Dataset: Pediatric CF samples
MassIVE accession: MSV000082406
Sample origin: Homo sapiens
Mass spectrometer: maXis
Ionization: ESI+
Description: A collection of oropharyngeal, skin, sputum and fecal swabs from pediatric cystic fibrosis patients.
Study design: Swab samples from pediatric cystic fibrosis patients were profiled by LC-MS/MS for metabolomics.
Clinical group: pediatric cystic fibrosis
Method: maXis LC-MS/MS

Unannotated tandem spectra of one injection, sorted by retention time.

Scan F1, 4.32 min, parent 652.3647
133.0822 6
145.0462 11
177.1101 6
337.1020 100
338.1066 18

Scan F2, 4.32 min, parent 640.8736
117.0888 7
133.0818 55
145.0462 100
175.0903 8
177.1091 56
189.0721 13
190.0766 7
201.1080 7
221.1354 28
222.1464 7
233.0966 28
265.1625 12
277.1273 18
309.1884 8
321.1544 10
325.1527 10
365.1280 8
371.2405 9

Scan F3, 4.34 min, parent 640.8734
89.0543 16
133.0828 82
145.0454 100
166.0857 11
175.0918 8
177.1080 59
189.0743 11
199.1190 6
221.1345 17
233.1002 21
265.1597 11
277.1243 16
283.1715 13
309.1867 6
327.1978 9
337.1027 9
353.2126 6
409.2029 6

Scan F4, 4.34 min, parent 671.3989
89.0552 23
133.0818 62
145.0456 100
163.0703 17
166.0864 11
177.1080 53
199.1198 11
221.1369 40
232.1301 10
233.0995 26
245.1091 14
254.1392 10
277.1258 16
283.1712 23
309.1990 12
321.1544 16
397.2394 12
671.3987 29

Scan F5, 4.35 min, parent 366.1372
86.0913 16
105.0681 13
120.0765 100
121.0812 7
133.0140 7
143.1139 19
178.0894 7
191.0512 7
191.1005 7
192.0663 8
205.0540 7
209.0659 6
209.1104 7
213.0607 10
233.0306 8
243.1040 8
247.0778 7
249.1416 8

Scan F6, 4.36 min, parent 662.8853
89.0553 9
133.0820 75
145.0456 100
177.1088 48
199.1201 13
221.1358 17
233.0989 24
245.1103 44
246.1126 8
265.1612 9
277.1261 17
283.1719 17
337.1022 13
349.1594 9
397.2427 12
496.3119 12
583.3326 11
584.3235 8

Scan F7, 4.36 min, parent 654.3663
133.0821 8
145.0454 10
177.1086 5
337.1021 100
338.1053 32
339.1090 7

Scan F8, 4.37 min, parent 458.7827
110.0678 13
133.0827 21
145.0460 24
177.1108 25
223.1505 20
229.1516 100
230.1562 11
233.0786 7
246.0884 10
251.1471 23
265.1707 8
283.1748 10
347.1817 30
365.1914 64
366.1902 14
399.0726 8
423.2139 10
437.2396 7

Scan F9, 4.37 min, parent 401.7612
110.0685 24
166.0610 11
183.1449 21
211.1380 10
223.1518 22
229.1511 53
230.1579 19
233.1349 9
234.1232 30
251.1459 100
252.1558 9
261.1358 16
279.1399 13
291.1690 15
364.2325 46
365.2334 15
376.1945 27
399.3058 17

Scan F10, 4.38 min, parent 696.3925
89.0542 10
133.0810 53
145.0464 100
177.1085 60
188.1010 20
189.0736 15
199.1221 14
210.1126 22
221.1355 28
232.1265 15
233.0985 22
265.1623 17
277.1259 23
283.1724 22
693.4137 23
693.9146 15
694.4117 11
696.3876 27

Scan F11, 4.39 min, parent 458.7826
89.0554 9
110.0669 16
133.0811 20
145.0454 49
177.1091 15
223.1506 15
229.1517 100
230.1535 15
249.1436 10
251.1492 13
261.1340 9
279.1423 12
283.1769 10
325.1821 10
347.1857 19
365.1907 59
366.1958 13
392.2301 8

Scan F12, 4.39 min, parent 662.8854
89.0555 15
133.0845 24
145.0467 46
175.0931 11
177.1070 27
178.1089 11
181.0462 18
221.1325 18
233.0986 14
245.1115 100
277.1234 31
337.1027 34
349.2006 15
351.2116 11
365.1276 18
496.3110 17
583.3215 22
584.3179 14

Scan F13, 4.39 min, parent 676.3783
133.0832 8
145.0455 11
163.0723 4
177.1076 5
337.1027 46
365.1334 100
366.1380 10

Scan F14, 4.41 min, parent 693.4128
89.0542 17
133.0824 84
134.0879 13
145.0448 100
177.1086 51
188.0971 11
189.0728 15
210.1128 10
221.1400 16
232.1266 12
233.1003 13
243.1464 10
277.1237 25
287.1549 10
327.1987 17
349.1955 11
365.1313 21
472.2621 10

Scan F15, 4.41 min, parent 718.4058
89.0558 11
131.0665 9
133.0826 45
145.0455 100
175.0937 10
177.1077 46
178.1107 11
188.0980 15
189.0734 9
199.1213 10
210.1144 11
221.1357 24
233.0988 27
277.1245 20
283.1707 9
715.4258 11
715.9302 17
718.4061 21

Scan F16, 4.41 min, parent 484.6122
87.0397 9
89.0546 15
133.0818 41
145.0470 100
166.0855 8
177.1083 32
188.1002 11
189.0709 8
221.1343 8
232.1252 11
233.1004 12
265.1691 7
277.1166 13
283.1713 22
290.1192 10
337.1042 7
387.1615 7
427.1026 9

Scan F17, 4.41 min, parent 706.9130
133.0820 27
145.0455 17
175.0936 5
177.1086 22
189.0722 5
210.1148 4
221.1340 7
233.1014 10
277.1226 4
337.1010 5
365.1342 100
366.1371 22

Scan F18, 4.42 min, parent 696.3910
89.0542 42
133.0816 71
145.0453 91
177.1104 100
189.0710 20
221.1308 40
232.1253 39
233.0972 35
239.1454 24
265.1632 31
277.1246 19
283.1663 30
327.1998 19
334.1190 25
350.1158 27
351.2149 19
381.1057 27
540.1855 25

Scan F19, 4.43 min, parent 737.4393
89.0545 13
117.0892 17
133.0810 100
145.0454 83
155.0985 14
166.0860 13
175.0919 14
177.1100 86
178.1157 20
199.1246 14
219.1204 15
221.1388 30
225.1024 13
233.0969 30
265.1692 15
277.1239 28
283.1738 14
737.4420 47

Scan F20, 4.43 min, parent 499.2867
89.0542 40
131.0684 15
133.0824 100
144.0768 17
145.0468 78
177.1107 39
188.0979 12
189.0708 11
221.1355 27
233.0771 15
238.1062 12
268.1119 12
283.1731 16
340.1595 30
341.1575 12
435.2210 11
466.7753 11
497.2203 11

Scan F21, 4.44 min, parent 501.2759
89.0540 45
99.0376 17
124.0762 15
133.0827 62
137.0577 14
144.0697 26
145.0461 100
146.0482 24
177.1068 62
221.1352 28
233.1002 28
283.1760 29
291.1676 23
337.1026 23
341.1536 13
365.1334 14
437.2339 17
453.2495 23

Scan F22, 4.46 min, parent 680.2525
335.1779 4
337.1017 56
338.1038 9
365.1336 100
366.1366 20
367.1414 5

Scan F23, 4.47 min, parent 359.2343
83.0887 5
105.0293 50
106.0326 5
110.0690 10
160.1291 6
163.0734 100
163.1425 4
164.0771 21
178.1278 8
211.1386 5
215.0226 5
223.1518 16
225.1578 5
251.1460 14
357.2339 4

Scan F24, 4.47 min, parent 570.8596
211.1394 12
229.1516 100
230.1538 24
242.1440 9
251.1458 9
261.1071 5
324.2282 4
335.1940 4
337.1021 9
339.2023 7
340.1848 5
365.1366 10
461.2832 14
462.2907 7
506.3673 4
534.3627 5
568.3268 5

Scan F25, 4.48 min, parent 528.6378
99.0404 16
133.0806 45
145.0472 100
166.0886 18
177.1097 72
178.1146 12
180.0768 12
188.1092 11
210.1110 15
213.1431 18
239.1470 13
283.1736 26
291.1572 11
337.1027 32
338.1078 17
373.0660 13
389.0735 13
437.2362 14

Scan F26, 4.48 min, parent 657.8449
133.0823 30
145.0469 100
146.0512 17
166.0857 14
177.1098 43
181.0454 19
188.1057 17
189.0730 14
212.1298 15
232.1292 18
233.1004 23
260.1256 15
277.1240 24
338.1014 14
343.1040 18
655.3771 17
655.8706 13
657.8422 42

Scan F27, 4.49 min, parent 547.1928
145.0446 5
233.0746 14
337.1019 100
338.1029 23

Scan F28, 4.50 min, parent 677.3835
145.0455 7
337.1022 52
338.1047 8
365.1335 100
366.1379 16

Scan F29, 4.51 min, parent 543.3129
89.0549 8
133.0810 12
145.0462 11
189.0716 6
224.0887 4
233.0791 7
283.1728 7
337.1029 100
338.1037 5
345.1344 4
355.8314 4

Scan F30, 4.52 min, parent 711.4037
177.1075 5
227.0971 16
229.1484 6
337.1019 7
344.1793 100
344.2359 6
345.1820 21
346.1828 8
365.1319 46
366.1369 37
367.1412 7
397.2516 7
446.8555 6
496.3091 27
497.3174 8
583.3226 20
584.3281 6
662.3576 5

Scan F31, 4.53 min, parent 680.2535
337.1027 44
338.1073 9
365.1341 100
366.1372 21

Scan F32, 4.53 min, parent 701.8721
101.0191 13
133.0862 14
145.0462 100
163.0715 65
177.1061 26
190.1220 13
211.1284 9
216.0958 15
229.1447 11
230.1582 11
277.1267 11
302.6745 12
309.1881 10
389.1962 12
456.2687 10
609.3329 10
699.8979 26
701.8749 26

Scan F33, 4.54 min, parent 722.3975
145.0457 100
146.0475 17
189.0761 15
197.1267 20
229.1548 38
233.0968 19
277.1251 17
296.1853 18
321.1528 17
327.1552 15
337.0985 39
344.1810 57
345.1888 26
397.2456 23
496.3088 51
583.3253 14
615.3613 16
722.3897 80

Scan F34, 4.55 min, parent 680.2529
337.1021 50
338.1060 12
365.1344 100
366.1379 25

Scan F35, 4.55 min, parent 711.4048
177.1051 12
227.0996 44
229.1489 12
247.1477 14
248.1360 11
337.1028 33
344.1800 100
345.1860 19
346.1853 13
365.1328 67
366.1364 68
367.1395 17
397.2470 11
475.8011 20
496.3088 16
553.1481 14
583.3140 23
584.3182 13

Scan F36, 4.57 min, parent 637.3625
201.1126 6
229.1143 8
229.1513 100
230.1564 13
295.1441 4
321.1632 9
325.1935 9
337.1046 35
338.1040 10
365.1380 5

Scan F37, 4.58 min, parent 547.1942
233.0751 14
337.1026 100
338.1063 22

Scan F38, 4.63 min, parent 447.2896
124.8515 5
190.0942 7
193.1290 5
206.0603 6
215.0164 10
220.0754 7
227.1266 11
233.0692 10
237.0734 8
245.1367 5
288.1053 5
309.0428 6
311.1555 5
371.0750 6
375.1177 5
432.1743 5
445.2751 6
447.2861 100

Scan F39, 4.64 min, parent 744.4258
187.1420 5
215.1332 9
229.1525 100
230.1550 9
342.2415 4
355.1118 8
357.1318 4
439.2829 7
573.2970 4
630.8466 6
741.4427 6
742.4637 4
744.4240 36

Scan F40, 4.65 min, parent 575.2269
233.0788 5
261.1064 39
337.1020 87
338.1070 17
365.1335 100
365.1808 6
366.1364 9

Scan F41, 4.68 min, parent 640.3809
110.0688 35
133.0827 12
174.1054 12
178.1130 13
201.1217 36
229.1508 100
244.0885 13
287.1820 30
288.1830 15
315.1810 38
323.1845 17
325.1895 13
337.0958 14
358.1547 14
365.1411 13
472.2023 14
525.3145 14
640.3804 15

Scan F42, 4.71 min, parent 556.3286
131.0619 8
133.0832 9
177.1045 21
205.0965 8
206.0960 11
226.1169 13
229.1532 100
239.1330 8
277.1028 7
318.1829 9
337.0995 8
338.1084 7
340.1605 24
453.2427 32
454.2495 12
538.3351 12
540.3292 6
554.2550 7

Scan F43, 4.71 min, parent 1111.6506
337.1024 7
365.1391 8
453.2301 6
566.3234 8
569.3685 6
669.1108 5
745.4233 5
770.4200 22
771.4241 10
772.4515 7
794.4708 5
795.4902 7
796.4730 9
866.4857 6
883.5065 33
884.5010 24
885.5089 11
1111.6486 100

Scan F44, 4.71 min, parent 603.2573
180.0961 5
261.1080 19
337.0996 4
357.1823 4
365.1342 100
366.1368 28
479.1982 5

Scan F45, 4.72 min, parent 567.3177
102.0607 9
133.0795 13
177.1076 28
205.0970 14
227.0990 8
229.1509 36
237.1423 8
239.1525 13
276.1499 9
283.1674 15
291.0747 8
331.1614 8
337.1033 100
338.1034 29
340.6530 12
365.1350 15
465.7104 9
565.3782 22

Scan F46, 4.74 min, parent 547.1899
233.0757 19
261.1060 5
337.1023 100
338.1050 13

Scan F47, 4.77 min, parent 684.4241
229.1514 100
230.1560 11
261.1086 5
338.1070 5
357.2105 8
366.1370 5
393.2359 9
445.2285 16
446.2339 4
449.7759 9
452.2816 5
478.2729 12
506.3163 10
506.8280 8
570.3443 12
684.4150 10

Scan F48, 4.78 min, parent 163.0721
77.0334 38
78.0383 4
91.0513 8
95.0412 9
105.0294 100
105.0638 7
106.0312 10

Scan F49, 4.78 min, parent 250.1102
105.0285 48
106.0323 16
121.0566 7
163.0235 9
163.0730 7
175.0765 7
181.0292 12
182.0419 10
199.0447 51
201.0407 37
203.0516 22
215.1137 7
221.0607 27
222.0599 9
229.0410 8
239.0745 100
240.0789 12
241.0745 7

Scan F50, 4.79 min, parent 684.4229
132.0963 4
229.1520 100
230.1530 12
242.1450 6
261.1105 7
339.2050 5
340.1851 9
365.1332 6
366.1418 6
393.2316 5
445.2306 12
452.2829 8
478.2759 8
506.8136 5
570.3485 6
570.8511 6
662.4211 4
684.4229 10

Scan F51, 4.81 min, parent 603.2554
261.1077 17
365.1340 100
366.1382 22

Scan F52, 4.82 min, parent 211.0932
77.0311 22
81.0296 8
91.0481 10
96.0886 7
105.0290 100
105.0636 12
106.0306 9
106.0688 9
109.0532 10
111.0803 7
117.0628 6
128.0528 6
133.0565 7
133.0983 7
137.0106 6
138.0302 6
163.0455 6
199.0440 12

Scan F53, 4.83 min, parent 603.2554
261.1064 21
365.1331 100
366.1374 18
367.1448 5

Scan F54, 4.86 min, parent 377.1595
105.0294 16
136.0597 4
160.9879 7
178.9977 10
191.0557 9
197.0082 17
197.0807 34
207.0479 6
209.0639 9
215.0194 48
233.0306 4
258.0986 100
259.1025 6
277.0741 14
295.0823 53
296.0871 4
313.0933 36

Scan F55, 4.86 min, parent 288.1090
105.0288 37
149.0090 8
149.0555 34
150.0630 12
151.0289 8
157.0975 8
160.9873 20
177.0889 8
178.9979 22
181.0367 10
191.0574 17
197.0073 35
197.0827 10
207.0496 8
215.0195 100
216.0208 9
225.1073 9
277.0680 11

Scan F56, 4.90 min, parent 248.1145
105.0284 27
114.0887 9
133.0293 14
145.0974 10
167.0845 21
183.0824 9
185.1009 16
186.0975 16
187.0962 11
201.0961 20
203.1093 100
204.1110 20
205.1171 15
215.0200 10
221.0631 15
221.1239 17
237.0983 15
239.0869 12

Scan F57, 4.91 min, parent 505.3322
133.0835 7
177.1105 5
178.9968 4
190.1647 3
207.0485 4
215.0210 12
216.0227 3
261.1067 28
262.1085 3
265.1350 7
267.1537 59
268.1555 8
269.1213 4
295.0786 4
313.0963 4
465.1738 6
503.3119 4
505.3324 100

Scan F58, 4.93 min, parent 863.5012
89.0547 11
133.0821 10
177.1087 18
188.0962 9
221.1373 11
229.1527 100
230.1551 29
309.1852 10
340.1812 14
353.2276 9
357.2097 16
452.2850 11
680.4318 14
748.9335 10
749.4249 22
749.9173 10
854.9780 10
863.4948 39

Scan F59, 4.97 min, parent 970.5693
229.1502 38
230.1539 7
261.1050 8
337.1009 14
339.1843 7
357.2120 10
495.1588 8
564.3240 7
572.2891 7
574.8370 7
640.6921 7
680.4498 9
711.7860 7
844.3319 7
855.9837 18
856.5106 14
890.5711 7
970.5672 100

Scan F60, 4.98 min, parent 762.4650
102.0633 16
117.0872 17
131.0686 16
133.0821 100
166.0846 18
168.1037 12
177.1098 83
178.1157 13
210.1140 15
221.1311 21
229.1529 32
265.1618 15
283.1732 22
459.2744 13
583.2526 67
584.2518 27
759.2858 69
760.2883 42

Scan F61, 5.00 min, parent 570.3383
124.0781 15
133.0812 100
149.0543 63
175.0929 22
177.1091 91
210.1117 18
221.1354 29
236.1264 14
239.1474 14
239.7915 16
240.1095 16
259.0915 38
315.1419 14
337.1015 54
365.1389 19
419.2365 13
519.9499 13
525.2860 14

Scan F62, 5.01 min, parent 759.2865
133.0823 8
229.1513 6
257.1838 13
297.1219 19
444.2130 4
445.2124 5
583.2553 100
584.2610 30
585.2577 9
741.2610 7
759.2900 20

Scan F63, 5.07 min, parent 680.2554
337.1024 41
338.1053 10
365.1340 100
366.1362 21

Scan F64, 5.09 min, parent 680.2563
337.1028 45
338.1062 6
365.1339 100
366.1383 26

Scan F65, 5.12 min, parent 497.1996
135.0792 9
137.0524 9
157.0944 9
191.0323 9
209.0428 11
235.1232 14
259.0970 18
261.1079 100
262.1094 13
283.1847 8
317.1402 11
337.1066 9
367.1884 10
377.1598 14
378.1576 13
437.1745 17
441.3171 12
497.2026 10

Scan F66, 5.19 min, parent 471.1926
149.0561 9
161.0164 8
227.0553 8
233.0766 30
234.0806 11
236.1733 9
245.0641 19
259.0831 8
261.1064 100
262.1087 20
263.0757 41
269.1100 9
281.0872 11
283.0868 9
301.0932 21
320.1013 8
421.0340 9
471.1966 11

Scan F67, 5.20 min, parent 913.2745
107.0428 8
163.1089 7
228.1410 9
229.1523 100
230.1566 12
261.1032 6
337.1004 11
351.2131 11
357.2101 7
379.1723 7
452.2824 9
599.2115 6
775.3946 7
824.7064 8
827.6302 7
858.4548 11
909.9344 7
913.2645 7

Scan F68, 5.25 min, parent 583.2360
117.0625 25
143.0831 22
147.9971 19
201.1234 32
261.1063 17
267.1519 54
283.1266 15
337.1013 15
343.1533 28
352.2128 15
403.1629 21
463.1941 79
464.2186 22
465.1962 15
523.2103 96
524.2175 25
563.3165 14
583.2401 100

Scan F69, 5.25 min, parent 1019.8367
119.0810 6
217.1207 5
229.1227 5
229.1525 100
230.1536 11
323.1559 5
337.1017 13
357.2115 16
358.2077 5
525.7684 6
559.2929 5
664.4453 5
681.4229 7
689.3929 5
716.7838 5
902.0639 6
966.2883 6
986.6795 5

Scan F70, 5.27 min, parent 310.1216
86.9865 12
106.0329 9
116.0117 100
117.0670 8
117.8678 7
118.0299 13
121.0973 8
123.0767 11
131.0826 12
132.9727 8
133.0955 9
143.0822 7
166.9520 78
199.0551 7
213.0383 7
215.0867 8
251.1183 8
261.0844 7

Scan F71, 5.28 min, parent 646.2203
105.0302 7
121.9979 6
140.0110 21
143.0850 6
149.0554 85
157.1206 5
177.0260 36
273.1225 6
276.0446 7
315.1270 6
329.0905 8
332.1035 100
333.1062 14
334.1006 8
335.1838 16
337.1021 76
365.1264 7
366.1425 7

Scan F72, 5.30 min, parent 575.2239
261.1069 43
337.1025 100
338.1052 23
365.1363 40
366.1354 9

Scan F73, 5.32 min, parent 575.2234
261.1063 46
262.1134 8
337.1024 100
338.1040 21
355.2564 6
365.1348 36
366.1320 6

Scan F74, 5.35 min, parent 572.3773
149.0555 5
259.0893 5
261.1067 57
335.1811 5
337.1024 100
338.1047 13
355.2581 26
365.1313 44
373.2675 7
